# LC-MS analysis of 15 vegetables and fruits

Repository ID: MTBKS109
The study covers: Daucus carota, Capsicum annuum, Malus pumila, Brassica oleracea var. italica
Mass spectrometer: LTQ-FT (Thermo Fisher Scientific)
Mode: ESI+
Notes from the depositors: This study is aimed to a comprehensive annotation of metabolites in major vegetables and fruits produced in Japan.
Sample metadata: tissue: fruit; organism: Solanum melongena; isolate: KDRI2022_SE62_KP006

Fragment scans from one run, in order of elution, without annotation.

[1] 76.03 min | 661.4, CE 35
337.2 51
353.2 23
371.3 33
421.3 15
427.3 16
445.2 67
463.3 47
481.3 100
499.2 23
643.1 26

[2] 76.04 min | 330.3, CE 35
277.2 4
295.1 100

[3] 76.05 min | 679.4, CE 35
350.4 40
367.1 35
368.2 26
392.3 20
472.4 20
497.2 23
644.4 20
661.9 100
662.6 23
672.0 19

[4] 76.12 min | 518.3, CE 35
184.0 100
500.3 56

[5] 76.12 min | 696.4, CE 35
355.0 30
508.5 19
517.7 26
633.3 21
661.7 26
663.0 22
673.7 21
678.9 41
679.7 100
680.5 19

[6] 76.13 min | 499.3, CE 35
245.3 17
263.2 20
335.4 10
337.3 100
353.3 16
371.3 24
389.3 10
445.5 31
463.3 32
481.3 53

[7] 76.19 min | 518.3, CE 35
184.0 100
500.3 55

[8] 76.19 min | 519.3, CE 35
184.0 100
185.1 23
501.3 75

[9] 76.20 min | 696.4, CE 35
314.0 24
333.1 15
354.9 19
403.5 22
500.1 36
506.9 16
625.4 19
661.2 20
678.5 26
679.4 100

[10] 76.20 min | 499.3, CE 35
245.2 12
263.2 19
337.3 100
353.3 16
371.3 20
389.3 15
407.3 10
445.3 44
463.3 29
481.2 54

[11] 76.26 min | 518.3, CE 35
183.9 100
500.3 61

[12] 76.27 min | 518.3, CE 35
183.9 100
185.0 19
500.3 16
501.3 57

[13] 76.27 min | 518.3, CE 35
183.9 100
185.0 42
186.0 27
500.4 5
501.6 19
502.4 81

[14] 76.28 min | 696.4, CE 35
264.3 22
265.2 20
338.3 38
403.1 26
493.9 37
648.9 25
662.3 57
678.5 23
679.6 100
688.3 26

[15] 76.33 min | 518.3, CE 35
184.0 100
185.0 21
500.3 9
501.3 64

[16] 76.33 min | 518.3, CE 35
184.0 96
185.0 42
185.9 29
500.4 5
502.3 100

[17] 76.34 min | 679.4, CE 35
254.3 25
351.1 27
369.2 100
456.3 24
487.2 24
592.6 34
593.4 22
619.5 21
660.6 69
662.5 54

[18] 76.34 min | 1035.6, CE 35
500.4 39
518.3 100
532.3 8
701.4 11

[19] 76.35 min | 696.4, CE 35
331.2 29
351.4 34
354.9 39
355.6 33
474.5 28
499.3 77
517.2 29
661.4 49
678.2 100
679.0 51

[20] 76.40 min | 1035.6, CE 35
500.4 35
518.2 100
532.2 6
701.2 13

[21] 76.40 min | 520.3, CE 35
184.0 92
185.0 39
186.0 26
500.4 6
502.3 100

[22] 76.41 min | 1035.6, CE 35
500.3 36
501.4 10
518.2 100
519.3 23
532.2 7
701.2 14
702.3 5

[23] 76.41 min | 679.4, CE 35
309.8 14
313.3 19
337.3 15
368.5 17
500.7 15
541.7 36
582.8 17
605.8 19
649.2 17
661.2 100

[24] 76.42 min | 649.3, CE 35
277.2 38
295.1 36
337.2 29
439.2 6
451.3 9
457.1 5
469.2 100
613.2 14
630.5 9
631.3 84

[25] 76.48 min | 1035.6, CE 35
500.4 34
518.2 100
532.2 6
701.2 14

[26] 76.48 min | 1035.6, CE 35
500.4 36
501.3 10
518.3 100
519.3 24
532.2 6
701.2 13
702.2 4

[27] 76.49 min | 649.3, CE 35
277.1 38
295.2 39
337.1 36
439.2 5
451.2 11
457.2 6
469.2 100
474.9 4
613.4 14
631.1 100

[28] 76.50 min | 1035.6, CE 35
500.3 36
501.4 47
502.5 15
518.2 94
519.3 100
520.4 42
532.9 10
701.3 9
702.3 13
977.6 7

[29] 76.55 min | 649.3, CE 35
277.2 38
295.1 32
337.1 30
439.3 4
451.2 15
457.1 7
469.1 100
613.3 13
630.6 16
631.3 79

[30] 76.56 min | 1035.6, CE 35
500.4 42
501.4 22
518.3 100
519.2 54
532.3 7
701.2 16
702.2 8

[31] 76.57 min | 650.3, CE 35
277.1 25
278.2 17
295.1 25
337.2 25
338.1 32
469.1 32
470.3 80
614.3 22
631.5 18
632.3 100

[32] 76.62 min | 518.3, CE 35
184.0 100
500.3 58

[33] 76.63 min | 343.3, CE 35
325.2 100

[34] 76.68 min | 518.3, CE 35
184.0 100
500.4 58

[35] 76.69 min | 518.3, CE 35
184.0 100
184.9 25
500.6 6
501.3 69

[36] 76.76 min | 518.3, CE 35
184.0 100
500.3 63

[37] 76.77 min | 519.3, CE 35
184.0 100
185.0 14
500.3 25
501.3 46

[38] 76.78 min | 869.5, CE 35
271.2 19
551.3 16
575.1 22
667.6 15
696.5 31
697.7 18
809.4 21
824.8 15
850.5 100
851.2 13

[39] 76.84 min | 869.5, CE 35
395.3 11
411.2 17
649.8 14
707.7 14
719.8 13
725.2 20
788.3 19
815.1 18
850.6 100
851.5 68

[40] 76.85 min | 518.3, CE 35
184.0 100
185.0 25
500.4 9
501.4 66

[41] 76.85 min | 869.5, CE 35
393.2 67
620.5 47
623.2 100
636.7 68
661.1 71
697.4 45
698.3 62
816.3 57
852.4 70
869.7 74

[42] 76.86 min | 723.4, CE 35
253.1 80
271.2 66
397.3 20
412.4 48
413.3 25
415.3 37
577.3 35
579.3 100
704.5 76
705.5 59

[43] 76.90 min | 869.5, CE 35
271.3 31
545.0 12
679.7 13
714.2 12
723.4 16
725.3 19
847.0 17
850.3 40
851.2 100
852.0 20

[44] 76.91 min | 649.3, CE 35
277.1 25
295.1 30
337.1 31
439.3 5
451.3 6
469.2 56
613.2 10
631.1 100

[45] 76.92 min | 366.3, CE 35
307.3 100

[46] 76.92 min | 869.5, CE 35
525.4 17
558.1 30
575.2 35
698.3 36
707.9 49
723.8 18
783.6 15
824.2 16
851.7 100
852.5 97

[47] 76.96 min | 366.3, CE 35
307.3 100

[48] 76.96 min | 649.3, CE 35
277.2 22
295.1 23
337.1 27
439.4 6
451.2 10
457.3 7
469.2 56
613.3 11
631.2 100

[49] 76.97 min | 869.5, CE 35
363.4 9
535.3 20
575.5 19
702.5 11
724.8 9
766.0 9
777.8 11
800.8 18
851.4 25
852.4 100

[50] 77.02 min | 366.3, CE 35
307.2 100

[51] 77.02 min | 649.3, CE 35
277.2 30
295.3 28
337.2 23
439.2 6
451.2 21
457.1 6
469.3 72
487.0 9
613.5 21
631.1 100

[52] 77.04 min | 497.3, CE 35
171.0 21
192.9 18
211.1 19
291.3 100
353.2 21
363.5 21
445.3 17
461.2 20
478.8 29
479.5 67

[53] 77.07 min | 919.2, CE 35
303.1 63
465.1 19
757.1 100

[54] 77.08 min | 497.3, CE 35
291.2 16
383.1 10
399.2 12
409.1 14
433.3 8
435.1 9
451.3 9
474.5 8
479.3 100
480.0 9

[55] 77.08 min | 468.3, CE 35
184.0 34
450.3 100

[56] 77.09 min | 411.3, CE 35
253.0 4
277.2 32
279.2 7
295.1 14
317.1 4
323.2 5
351.1 6
365.3 6
393.2 100
402.3 9

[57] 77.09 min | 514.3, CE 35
291.1 28
307.1 14
328.4 10
410.4 14
424.3 10
425.3 20
444.3 11
448.6 13
489.6 15
496.5 100

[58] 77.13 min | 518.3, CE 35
184.0 100
500.4 64

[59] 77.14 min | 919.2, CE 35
303.0 73
465.1 22
756.5 5
757.1 100

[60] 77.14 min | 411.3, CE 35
277.2 36
295.1 27
321.2 15
370.8 10
375.4 19
383.2 15
392.6 24
393.4 100
394.3 17
402.1 10

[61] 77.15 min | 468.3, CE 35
184.0 39
450.3 100

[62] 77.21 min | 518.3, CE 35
184.0 100
500.3 58

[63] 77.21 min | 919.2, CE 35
303.1 64
465.1 22
757.1 100

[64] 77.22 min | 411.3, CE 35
223.2 6
277.2 37
295.2 15
297.0 8
351.4 6
365.3 8
370.3 6
375.3 9
393.1 100
394.1 14

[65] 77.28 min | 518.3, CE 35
184.0 100
500.3 59

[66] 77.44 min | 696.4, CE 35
245.2 11
263.1 15
337.3 22
355.1 100
499.3 20
516.8 49
660.5 14
661.4 10
677.5 60
678.5 63

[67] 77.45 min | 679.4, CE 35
227.1 7
348.6 18
349.3 91
351.1 9
365.1 7
366.9 100
399.1 8
521.3 7
538.9 25
661.2 41

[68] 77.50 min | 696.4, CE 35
263.3 33
337.5 24
355.1 100
499.3 31
516.4 39
517.1 12
661.2 32
677.4 38
678.4 32
679.1 17

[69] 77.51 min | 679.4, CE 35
241.0 6
287.1 8
349.2 73
366.5 25
367.2 100
399.1 15
521.2 8
539.2 28
660.8 12
661.4 37

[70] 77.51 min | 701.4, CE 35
539.3 100
540.5 19

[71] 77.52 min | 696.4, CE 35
333.4 25
338.3 23
351.0 49
355.3 100
356.2 98
385.2 38
517.1 69
662.3 50
678.5 64
680.1 37

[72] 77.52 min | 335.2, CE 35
195.1 100
207.1 5
209.0 8
223.2 5
225.1 8
243.1 12
277.0 7
298.9 4
316.4 5
317.2 41

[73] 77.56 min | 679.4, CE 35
227.0 8
241.1 7
349.3 75
366.4 13
367.2 100
399.3 9
539.2 51
643.4 8
660.6 14
661.3 17

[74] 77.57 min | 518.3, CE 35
184.0 28
185.0 8
421.3 6
501.3 100

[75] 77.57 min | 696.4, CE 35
264.4 23
338.2 28
355.1 28
356.1 68
500.4 32
511.0 22
653.3 26
661.5 27
678.8 100
679.8 42

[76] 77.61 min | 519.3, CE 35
184.0 45
185.0 7
421.4 5
500.4 46
501.4 100

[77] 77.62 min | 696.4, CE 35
263.2 29
337.4 53
355.1 67
356.1 67
383.1 21
483.6 19
516.6 19
541.6 23
678.4 54
679.4 100

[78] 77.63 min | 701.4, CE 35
539.3 100
540.4 21

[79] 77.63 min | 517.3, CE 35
211.1 20
237.2 18
305.1 29
350.3 23
373.4 19
421.1 18
434.5 21
497.5 18
499.0 100
500.6 54

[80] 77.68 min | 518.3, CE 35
184.0 32
500.3 100

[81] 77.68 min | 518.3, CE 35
184.0 28
185.1 7
500.6 15
501.4 100

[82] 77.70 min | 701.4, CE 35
539.4 100
540.4 18

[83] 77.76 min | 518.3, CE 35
184.0 34
500.3 100

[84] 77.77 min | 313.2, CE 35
295.2 100

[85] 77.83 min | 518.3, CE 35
184.0 34
500.4 100

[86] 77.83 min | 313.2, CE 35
295.2 100

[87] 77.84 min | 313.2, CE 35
296.2 100

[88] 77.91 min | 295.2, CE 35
278.1 100

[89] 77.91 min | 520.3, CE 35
184.0 34
185.0 8
335.2 39
422.4 4
501.3 100
502.3 33

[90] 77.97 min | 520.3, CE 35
184.0 36
185.0 12
335.2 68
421.3 6
422.4 6
500.7 7
501.3 100
502.3 37

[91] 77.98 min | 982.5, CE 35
396.3 4
424.3 16
442.4 35
604.4 6
750.5 13
836.5 12
938.4 100

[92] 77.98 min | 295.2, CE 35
277.4 13
278.2 100

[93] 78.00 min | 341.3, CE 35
307.2 4
325.2 100

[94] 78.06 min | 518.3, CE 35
184.0 39
185.0 8
421.3 24
500.5 37
501.4 100

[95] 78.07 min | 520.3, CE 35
184.0 13
185.1 5
335.2 100
422.3 7
501.3 32
502.3 32

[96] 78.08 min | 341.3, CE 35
325.2 100

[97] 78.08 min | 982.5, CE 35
424.3 14
442.4 28
750.5 16
836.4 8
938.5 100

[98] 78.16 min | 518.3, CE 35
184.0 34
185.1 6
421.4 33
501.3 100

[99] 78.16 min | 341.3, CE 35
307.3 4
325.2 100

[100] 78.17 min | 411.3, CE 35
237.1 9
255.0 11
317.4 12
323.4 9
353.2 16
365.1 13
369.3 10
370.3 20
375.2 22
393.2 100
